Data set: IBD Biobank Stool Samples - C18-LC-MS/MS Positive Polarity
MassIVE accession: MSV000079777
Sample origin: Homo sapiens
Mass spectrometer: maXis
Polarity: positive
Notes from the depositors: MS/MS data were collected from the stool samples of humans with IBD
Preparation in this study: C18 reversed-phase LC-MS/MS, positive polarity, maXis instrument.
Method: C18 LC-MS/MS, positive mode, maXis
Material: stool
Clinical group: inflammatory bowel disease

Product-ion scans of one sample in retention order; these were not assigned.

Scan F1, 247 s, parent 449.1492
{98.983 0.108 | 129.074 0.097 | 134.925 0.059 | 145.010 0.063 | 147.114 0.108 | 163.017 0.119 | 175.016 0.061 | 176.110 0.060 | 180.095 0.102 | 192.048 0.059 | 213.988 0.062 | 231.134 0.059 | 239.046 0.090 | 239.065 0.064 | 243.079 0.070 | 253.142 0.064 | 259.040 0.069 | 260.994 0.086 | 291.179 0.065 | 337.023 1.000 | 338.028 0.157 | 366.085 0.065 | 370.162 0.069 | 391.751 0.075 | 393.088 0.564 | 394.086 0.188 | 395.095 0.115 | 447.292 0.069}

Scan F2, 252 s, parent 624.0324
{393.972 0.040 | 413.976 0.032 | 475.991 0.033 | 477.989 0.086 | 540.005 0.163 | 558.014 0.069 | 622.029 1.000}

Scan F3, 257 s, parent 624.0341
{415.969 0.033 | 455.986 0.042 | 475.992 0.036 | 477.989 0.061 | 540.005 0.126 | 558.015 0.051 | 622.029 1.000 | 624.028 0.031}

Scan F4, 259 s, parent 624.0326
{413.979 0.034 | 475.992 0.048 | 477.988 0.053 | 540.005 0.138 | 558.014 0.045 | 622.029 1.000 | 624.030 0.030}

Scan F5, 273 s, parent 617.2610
{140.071 0.117 | 167.924 0.138 | 168.015 0.127 | 202.079 0.183 | 202.102 0.180 | 255.111 0.292 | 271.140 0.190 | 273.130 0.132 | 283.106 0.260 | 285.127 0.135 | 299.139 1.000 | 300.144 0.150 | 301.120 0.148 | 302.124 0.142 | 317.141 0.130 | 319.127 0.138 | 327.127 0.160 | 334.143 0.120 | 338.218 0.175 | 406.046 0.125 | 413.985 0.165 | 415.970 0.160 | 430.022 0.123 | 477.987 0.122 | 491.191 0.128 | 540.004 0.145 | 558.055 0.143 | 617.259 0.217}

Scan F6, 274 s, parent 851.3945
{189.093 0.080 | 249.119 0.077 | 249.148 0.070 | 280.192 0.069 | 281.105 0.074 | 348.171 0.097 | 356.195 0.094 | 358.220 0.078 | 415.287 0.073 | 437.194 1.000 | 437.245 0.140 | 437.312 0.074 | 438.197 0.209 | 439.198 0.080 | 491.098 0.076 | 515.065 0.075 | 519.315 0.078 | 524.715 0.089 | 541.494 0.070 | 542.035 0.073 | 549.353 0.070 | 551.060 0.097 | 576.775 0.108 | 589.013 0.080 | 604.190 0.088 | 628.204 0.074 | 641.703 0.070 | 650.910 0.074}

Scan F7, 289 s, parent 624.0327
{393.969 0.032 | 475.993 0.034 | 477.988 0.067 | 540.007 0.113 | 558.018 0.040 | 622.029 1.000 | 624.038 0.035}

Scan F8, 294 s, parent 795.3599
{83.077 0.031 | 146.098 0.031 | 150.031 0.045 | 153.058 0.042 | 219.142 0.034 | 291.117 0.033 | 317.153 0.031 | 327.063 0.033 | 361.029 0.034 | 363.007 0.036 | 379.269 0.052 | 387.194 0.118 | 408.236 0.047 | 409.176 1.000 | 409.254 0.039 | 410.180 0.251 | 411.180 0.058 | 437.190 0.136 | 438.195 0.077 | 493.754 0.033 | 511.108 0.055 | 514.299 0.038 | 542.008 0.032 | 574.062 0.035 | 583.977 0.034 | 600.497 0.032 | 601.247 0.038 | 629.218 0.036}

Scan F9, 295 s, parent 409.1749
{111.081 0.050 | 117.066 0.047 | 119.085 0.101 | 123.081 0.047 | 129.101 0.059 | 145.103 0.049 | 161.097 0.048 | 166.059 0.048 | 183.046 0.047 | 189.053 0.047 | 194.122 0.060 | 231.113 0.052 | 243.951 0.059 | 256.900 0.053 | 257.028 0.057 | 258.170 0.049 | 273.064 0.060 | 277.020 0.048 | 277.166 0.058 | 306.159 0.060 | 308.116 0.047 | 309.255 0.086 | 330.209 0.050 | 339.913 0.051 | 346.164 0.049 | 368.724 0.047 | 389.056 0.047 | 409.175 1.000}

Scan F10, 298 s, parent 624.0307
{393.970 0.050 | 455.989 0.040 | 475.994 0.057 | 477.990 0.076 | 540.007 0.133 | 558.018 0.055 | 622.029 1.000}

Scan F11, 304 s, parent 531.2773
{107.087 0.030 | 118.087 0.054 | 119.087 1.000 | 120.090 0.104 | 133.066 0.176 | 135.082 0.082 | 263.130 0.143}

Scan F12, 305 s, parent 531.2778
{118.087 0.068 | 119.087 1.000 | 120.089 0.123 | 133.066 0.150 | 135.082 0.077 | 263.128 0.079}

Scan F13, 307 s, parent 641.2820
{119.087 0.325 | 120.088 0.078 | 144.025 0.115 | 153.031 0.118 | 166.037 0.631 | 169.049 0.094 | 175.043 0.193 | 178.055 0.098 | 211.060 0.111 | 215.022 0.085 | 227.081 0.088 | 233.075 0.644 | 234.076 0.089 | 236.086 0.121 | 242.079 0.093 | 245.030 0.071 | 245.090 0.102 | 254.099 0.086 | 300.109 1.000 | 301.106 0.083 | 367.145 0.372 | 367.651 0.102 | 368.148 0.129 | 435.183 0.076 | 437.191 0.120 | 438.193 0.099 | 453.149 0.084 | 471.162 0.170}

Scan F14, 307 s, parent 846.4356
{107.085 0.045 | 119.085 1.000 | 120.089 0.106 | 129.053 0.082 | 135.080 0.434 | 136.083 0.065 | 147.064 0.092 | 233.074 0.077 | 281.136 0.300 | 282.141 0.078 | 300.110 0.132 | 367.145 0.115 | 415.209 0.949 | 416.211 0.254 | 417.212 0.071 | 434.184 0.062 | 434.681 0.062 | 437.189 0.732 | 438.193 0.031}

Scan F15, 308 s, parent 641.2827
{97.967 0.098 | 119.085 0.668 | 120.088 0.211 | 131.019 0.106 | 135.081 0.146 | 144.025 0.126 | 166.037 0.651 | 175.042 0.255 | 199.061 0.148 | 233.074 1.000 | 234.074 0.102 | 236.083 0.239 | 242.080 0.229 | 245.035 0.158 | 257.034 0.187 | 277.068 0.109 | 279.028 0.161 | 300.109 0.950 | 300.213 0.098 | 301.116 0.111 | 367.142 0.350 | 391.107 0.150 | 437.189 0.281 | 438.194 0.099 | 453.159 0.131 | 457.133 0.111 | 487.210 0.104 | 571.086 0.114}

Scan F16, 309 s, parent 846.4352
{107.087 0.048 | 117.067 0.037 | 119.085 1.000 | 120.088 0.108 | 129.054 0.065 | 135.080 0.650 | 136.083 0.056 | 147.067 0.073 | 233.075 0.041 | 277.105 0.033 | 281.137 0.283 | 282.141 0.043 | 295.115 0.036 | 300.112 0.075 | 367.145 0.121 | 415.209 0.944 | 416.212 0.268 | 417.214 0.054 | 432.234 0.051 | 434.184 0.058 | 437.192 0.879}

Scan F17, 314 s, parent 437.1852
{98.973 0.012 | 117.986 0.009 | 119.084 0.034 | 124.988 0.011 | 135.075 0.010 | 140.020 0.010 | 144.022 0.023 | 148.019 0.011 | 159.074 0.010 | 166.035 0.025 | 175.041 0.012 | 181.063 0.008 | 185.008 0.011 | 203.019 0.012 | 227.085 0.009 | 233.045 0.011 | 257.028 0.015 | 259.092 0.015 | 303.114 0.127 | 304.116 0.013 | 304.943 0.009 | 338.767 0.009 | 353.780 0.010 | 367.424 0.010 | 377.165 0.011 | 396.030 0.009 | 419.212 0.008 | 437.185 1.000}

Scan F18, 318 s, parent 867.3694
{437.193 0.078 | 453.167 1.000 | 453.282 0.033 | 454.171 0.352 | 455.168 0.142 | 456.162 0.043}

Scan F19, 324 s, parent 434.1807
{91.055 0.060 | 107.085 0.241 | 110.974 0.120 | 111.019 0.090 | 119.084 1.000 | 120.086 0.121 | 123.019 0.058 | 130.026 0.088 | 132.024 0.072 | 133.065 0.167 | 135.080 0.509 | 136.086 0.119 | 138.024 0.107 | 144.026 0.132 | 145.028 0.096 | 153.031 0.188 | 166.036 0.975 | 175.045 0.117 | 203.023 0.140 | 233.074 0.163 | 247.160 0.070 | 303.116 0.175 | 333.305 0.061 | 353.059 0.061 | 354.240 0.061 | 357.271 0.088 | 395.236 0.072 | 409.185 0.062}

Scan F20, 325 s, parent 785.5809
{119.087 0.145 | 124.079 0.124 | 137.061 0.148 | 149.125 0.110 | 166.035 0.108 | 177.109 0.199 | 207.004 0.119 | 218.055 0.120 | 243.210 0.112 | 247.163 0.112 | 261.053 0.115 | 273.022 0.127 | 322.296 0.147 | 324.111 0.112 | 329.909 0.113 | 339.266 0.131 | 357.275 1.000 | 358.276 0.239 | 359.279 0.117 | 368.251 0.115 | 373.028 0.152 | 389.193 0.230 | 394.154 0.134 | 437.186 0.131 | 438.194 0.113 | 470.142 0.138 | 518.170 0.115 | 551.120 0.112}

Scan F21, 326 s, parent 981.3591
{124.079 0.046 | 134.091 0.045 | 168.103 0.046 | 180.103 0.048 | 258.762 0.048 | 317.011 0.078 | 319.090 0.057 | 339.092 0.073 | 357.108 0.052 | 409.311 0.046 | 433.037 0.057 | 433.080 0.208 | 434.082 0.122 | 437.195 0.156 | 438.197 0.059 | 451.081 0.057 | 453.161 0.282 | 471.175 0.104 | 472.175 0.064 | 473.169 0.146 | 474.166 0.049 | 491.185 0.072 | 511.254 0.052 | 567.152 1.000 | 568.162 0.616 | 569.166 0.048 | 585.172 0.091 | 615.606 0.047}

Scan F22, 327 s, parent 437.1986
{111.021 0.016 | 116.012 0.014 | 118.010 0.008 | 119.087 0.018 | 120.088 0.009 | 125.021 0.012 | 132.028 0.012 | 144.027 0.025 | 151.037 0.008 | 153.029 0.014 | 166.040 0.083 | 166.100 0.008 | 167.002 0.014 | 169.049 0.037 | 175.044 0.015 | 185.014 0.012 | 203.023 0.008 | 219.026 0.011 | 229.082 0.008 | 233.078 0.010 | 245.041 0.010 | 259.096 0.018 | 303.001 0.008 | 303.123 0.129 | 303.172 0.012 | 304.124 0.025 | 305.124 0.009 | 437.198 1.000}

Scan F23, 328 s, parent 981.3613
{124.086 0.041 | 201.115 0.034 | 216.106 0.035 | 298.962 0.046 | 299.006 0.045 | 319.090 0.076 | 339.089 0.038 | 340.099 0.036 | 357.116 0.037 | 433.036 0.037 | 433.082 0.184 | 434.078 0.091 | 437.198 0.056 | 453.159 0.233 | 454.162 0.051 | 471.169 0.139 | 472.171 0.047 | 473.169 0.064 | 550.281 0.033 | 564.371 0.040 | 567.154 1.000 | 567.377 0.036 | 568.157 0.312 | 569.102 0.036 | 569.160 0.063 | 571.228 0.034 | 585.170 0.047 | 586.169 0.033}

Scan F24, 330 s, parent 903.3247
{119.082 0.214 | 156.066 0.120 | 183.991 0.106 | 240.963 0.106 | 267.176 0.109 | 317.068 0.111 | 319.085 0.266 | 337.092 0.219 | 357.272 0.181 | 437.190 0.219 | 438.185 0.123 | 453.150 0.519 | 454.103 0.119 | 471.159 0.472 | 471.270 0.128 | 472.171 0.178 | 476.865 0.119 | 487.324 0.142 | 489.127 1.000 | 489.311 0.170 | 490.130 0.384 | 491.120 0.436 | 491.306 0.147 | 507.137 0.416 | 508.139 0.206 | 522.314 0.106 | 618.635 0.108 | 867.365 0.125}

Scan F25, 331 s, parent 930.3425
{124.076 0.075 | 133.084 0.123 | 225.015 0.112 | 235.097 0.080 | 246.946 0.082 | 248.004 0.124 | 249.128 0.074 | 252.168 0.075 | 276.028 0.078 | 277.138 0.087 | 301.825 0.075 | 319.082 0.141 | 355.256 0.075 | 382.071 0.693 | 383.083 0.154 | 400.089 0.074 | 437.183 0.141 | 438.178 0.102 | 453.153 0.110 | 471.164 0.107 | 487.127 0.075 | 516.147 1.000 | 516.246 0.134 | 517.154 0.540 | 518.328 0.121 | 519.332 0.096 | 534.149 0.118 | 885.292 0.076}

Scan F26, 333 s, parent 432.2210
{105.067 0.065 | 107.081 0.295 | 108.086 0.068 | 110.970 0.072 | 111.013 0.097 | 119.082 0.741 | 120.085 0.081 | 129.051 0.109 | 133.061 0.067 | 135.075 0.662 | 136.079 0.081 | 138.017 0.068 | 142.996 0.068 | 144.021 0.202 | 147.023 0.066 | 151.028 0.083 | 153.027 0.235 | 154.999 0.070 | 166.032 1.000 | 175.037 0.169 | 185.004 0.147 | 197.003 0.064 | 200.997 0.096 | 203.014 0.101 | 211.053 0.076 | 233.066 0.210 | 245.015 0.075 | 373.212 0.089}

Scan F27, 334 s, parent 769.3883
{133.081 0.076 | 155.090 0.045 | 180.929 0.052 | 224.048 0.047 | 260.095 0.042 | 283.117 0.042 | 325.255 0.042 | 339.079 0.045 | 339.230 0.051 | 352.160 0.043 | 353.186 0.044 | 354.057 0.077 | 355.202 0.389 | 356.206 0.067 | 367.132 0.057 | 373.211 1.000 | 373.350 0.043 | 374.216 0.322 | 391.222 0.205 | 392.221 0.065 | 437.177 0.145 | 438.180 0.095 | 453.147 0.165 | 453.198 0.060 | 457.126 0.059 | 471.153 0.049 | 507.275 0.056 | 769.393 0.470}

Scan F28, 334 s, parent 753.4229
{339.237 0.231 | 340.240 0.067 | 437.176 1.000 | 438.180 0.270 | 439.179 0.057}

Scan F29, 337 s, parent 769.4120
{119.084 0.095 | 166.033 0.090 | 169.048 0.084 | 229.073 0.111 | 233.072 0.096 | 241.114 0.091 | 248.018 0.087 | 252.123 0.087 | 302.204 0.082 | 325.129 0.091 | 337.098 0.105 | 351.189 0.087 | 353.200 0.114 | 355.211 0.344 | 373.224 1.000 | 373.309 0.108 | 374.228 0.176 | 377.156 0.082 | 391.235 0.133 | 391.294 0.082 | 437.190 0.353 | 439.194 0.122 | 453.159 0.205 | 471.161 0.084 | 521.933 0.096 | 627.293 0.085 | 739.385 0.089 | 769.409 0.328}

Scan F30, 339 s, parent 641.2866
{119.087 0.107 | 124.080 0.091 | 133.063 0.097 | 133.083 0.100 | 134.069 0.125 | 135.080 0.111 | 144.026 0.085 | 166.039 1.000 | 168.032 0.078 | 175.046 0.303 | 177.011 0.079 | 206.017 0.087 | 218.072 0.106 | 225.085 0.099 | 233.075 0.694 | 236.087 0.088 | 242.080 0.124 | 261.080 0.103 | 266.269 0.093 | 300.110 0.362 | 301.113 0.088 | 353.118 0.089 | 367.151 0.080 | 425.693 0.086 | 437.190 0.143 | 438.201 0.129 | 441.229 0.087 | 453.155 0.128}
